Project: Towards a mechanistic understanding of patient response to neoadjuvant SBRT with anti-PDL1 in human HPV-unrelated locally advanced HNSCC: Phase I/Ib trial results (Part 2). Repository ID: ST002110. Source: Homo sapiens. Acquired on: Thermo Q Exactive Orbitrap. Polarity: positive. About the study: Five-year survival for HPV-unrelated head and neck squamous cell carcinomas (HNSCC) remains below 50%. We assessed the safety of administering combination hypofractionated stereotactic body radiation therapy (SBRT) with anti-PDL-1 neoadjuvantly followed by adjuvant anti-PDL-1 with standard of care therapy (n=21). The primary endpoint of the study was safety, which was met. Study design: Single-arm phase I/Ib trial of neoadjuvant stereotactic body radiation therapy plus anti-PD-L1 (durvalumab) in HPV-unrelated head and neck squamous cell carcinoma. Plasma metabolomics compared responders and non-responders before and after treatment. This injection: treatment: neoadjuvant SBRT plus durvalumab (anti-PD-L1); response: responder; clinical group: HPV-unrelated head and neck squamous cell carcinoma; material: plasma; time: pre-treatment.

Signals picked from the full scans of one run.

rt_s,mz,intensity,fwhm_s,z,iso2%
2,226.012,1.4e5,34,-,-
3,156.102,1.7e4,5,-,-
3,83.049,1.6e4,5,-,-
5,192.990,1.9e4,2,-,-
5,213.185,1.5e4,4,-,-
5,176.013,9.8e4,33,-,-
5,112.520,6.8e4,10,-,-
5,101.079,1.9e4,3,-,-
5,99.014,7.0e4,23,-,-
5,129.054,2.7e4,7,-,-
5,298.894,2.5e4,30,-,-
5,297.897,2.4e4,14,-,-
5,116.524,2.3e4,8,-,-
5,173.081,2.1e4,3,-,-
5,207.985,2.1e4,6,-,-
5,260.006,1.8e4,3,-,-
5,153.139,1.7e4,3,-,-
6,96.515,2.2e4,5,-,-
6,265.126,1.7e4,6,-,-
6,196.017,1.2e5,34,-,-
6,83.038,2.1e4,3,-,-
6,178.144,2.0e4,3,-,-
6,185.154,1.5e4,2,-,-
7,157.086,2.8e4,27,-,-
7,123.117,2.3e4,6,-,-
7,159.965,2.3e4,5,-,-
7,182.947,2.1e4,4,-,-
7,76.076,2.0e4,3,-,-
7,197.117,1.8e4,5,-,-
7,127.112,1.7e4,4,-,-
7,91.028,1.9e4,11,-,-
8,202.012,2.4e4,4,-,-
8,189.980,1.9e4,3,-,-
8,110.522,8.6e4,11,-,-
8,111.044,2.4e4,31,-,-
8,160.097,1.9e4,5,-,-
8,241.216,1.9e4,6,-,-
8,105.110,1.8e4,5,-,-
8,350.015,1.8e4,5,-,-
8,214.987,1.7e4,4,-,-
